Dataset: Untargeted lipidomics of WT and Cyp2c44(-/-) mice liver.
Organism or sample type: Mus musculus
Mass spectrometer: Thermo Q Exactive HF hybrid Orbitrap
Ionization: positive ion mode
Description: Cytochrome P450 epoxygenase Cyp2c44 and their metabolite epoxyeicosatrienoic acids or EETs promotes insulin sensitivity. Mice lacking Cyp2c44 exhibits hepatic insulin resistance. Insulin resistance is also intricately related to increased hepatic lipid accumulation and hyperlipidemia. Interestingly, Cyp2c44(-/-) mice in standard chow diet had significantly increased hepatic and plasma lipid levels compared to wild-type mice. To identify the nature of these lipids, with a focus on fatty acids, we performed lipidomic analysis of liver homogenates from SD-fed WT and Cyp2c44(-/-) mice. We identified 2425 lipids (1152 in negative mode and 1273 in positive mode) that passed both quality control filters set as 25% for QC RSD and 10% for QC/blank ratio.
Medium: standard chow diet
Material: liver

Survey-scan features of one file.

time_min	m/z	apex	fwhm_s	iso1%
5.26	499.0880	5.9e6	8	-
5.26	499.1110	2.1e6	7	-
5.28	492.3241	7.2e6	5	38
5.28	530.3231	4.6e6	5	27
5.28	970.6291	1.7e6	4	-
5.28	475.2955	1.7e6	5	-
5.30	1075.6929	6.7e6	5	52
5.30	479.4320	2.6e6	5	-
5.30	554.3080	2.2e6	5	-
5.30	718.4298	1.6e6	7	30
5.30	624.3871	9.5e5	5	-
5.30	690.3695	9.1e5	9	-
5.32	534.2942	5.1e6	5	-
5.32	309.2422	4.4e6	5	19
5.32	744.4457	2.2e6	6	39
5.32	418.3669	2.1e6	4	-
5.32	416.3367	1.5e6	6	-
5.32	299.2577	1.1e6	7	-
5.32	316.2843	9.3e5	5	-
5.33	602.3426	4.8e6	4	-
5.33	328.3209	3.4e6	6	-
5.33	584.3550	2.6e6	4	30
5.33	732.4450	2.2e6	5	49
5.33	572.3706	2.0e6	5	-
5.33	341.3049	1.8e6	5	-
5.33	692.4145	1.6e6	5	39
5.33	680.4135	1.5e6	8	39
5.33	730.4289	1.4e6	8	45
5.33	426.3925	1.4e6	6	-
5.33	487.3530	1.3e6	4	-
5.33	470.3830	8.8e5	42	-
5.35	485.2892	7.7e6	5	33
5.35	674.4040	3.4e6	7	35
5.35	598.3684	1.8e6	5	-
5.35	980.6231	1.7e6	4	-
5.35	690.3966	1.6e6	5	-
5.35	428.3728	1.0e6	6	-
5.35	388.3420	1.0e6	4	-
5.37	949.6260	2.6e6	7	54
5.37	966.5188	2.5e6	13	48
5.37	1033.6468	2.4e6	5	45
5.37	444.3676	2.3e6	9	29
5.37	1121.6990	9.9e5	4	-
5.37	863.4764	9.9e5	5	-
5.37	526.3131	8.8e5	5	-
5.38	424.2439	5.3e6	6	48
5.38	608.3917	4.6e6	4	30
5.38	1360.8613	4.2e6	4	73
5.38	313.2732	3.2e6	5	23
5.38	379.3202	3.0e6	10	31
5.38	436.2812	2.6e6	5	26
5.38	476.2724	1.9e6	6	-
5.38	638.3675	1.3e6	6	36
5.38	286.3103	1.0e6	10	-
5.38	490.3886	9.1e5	5	-
5.40	982.6850	6.6e6	4	55
5.40	482.3239	3.0e6	5	28
5.40	414.3572	2.9e6	7	33
5.40	662.4032	2.4e6	10	42
5.40	512.4147	1.3e6	4	-
5.40	523.4562	1.2e6	8	-
5.40	1047.6624	9.8e5	5	64
5.40	570.3186	9.2e5	5	-
5.41	688.4187	3.2e6	8	36
5.41	618.3946	3.1e6	7	39
5.41	664.4183	1.7e6	7	43
5.41	551.3798	1.2e6	6	-
5.41	590.3809	1.0e6	4	-
5.43	1043.7039	9.1e6	5	60
5.43	548.3697	8.8e6	4	31
5.43	644.4095	7.7e6	5	40
5.43	1050.7474	3.3e6	5	58
5.43	652.3827	1.1e6	8	30
5.43	468.3076	9.8e5	6	-
5.43	1017.6878	8.8e5	4	-
5.43	991.6003	8.8e5	6	52
5.45	303.2317	6.8e6	6	20
5.45	544.3359	6.5e6	5	30
5.45	638.4032	3.3e6	8	38
5.45	285.2210	3.2e6	6	19
5.45	676.4187	2.8e6	8	36
5.45	560.3115	2.0e6	5	-
5.45	468.3883	1.6e6	4	-
5.45	1059.6628	1.5e6	4	-
5.45	1115.7248	1.5e6	5	-
5.45	666.3975	9.1e5	10	-
5.45	525.3268	8.9e5	4	-
5.47	530.3231	2.7e6	4	28
5.47	360.3622	1.4e6	4	-
5.47	924.4724	9.5e5	18	45
5.48	626.3674	7.2e6	5	32
5.48	344.2583	2.9e6	4	-
5.48	327.2318	2.0e6	4	-
5.48	372.3106	1.0e6	9	-
5.50	324.2897	3.5e6	5	-
5.50	576.3297	2.1e6	6	33
5.50	505.4467	1.9e6	5	-
5.50	640.3827	1.1e6	6	-
5.50	422.2895	1.1e6	4	-
5.51	632.3930	6.6e6	5	38
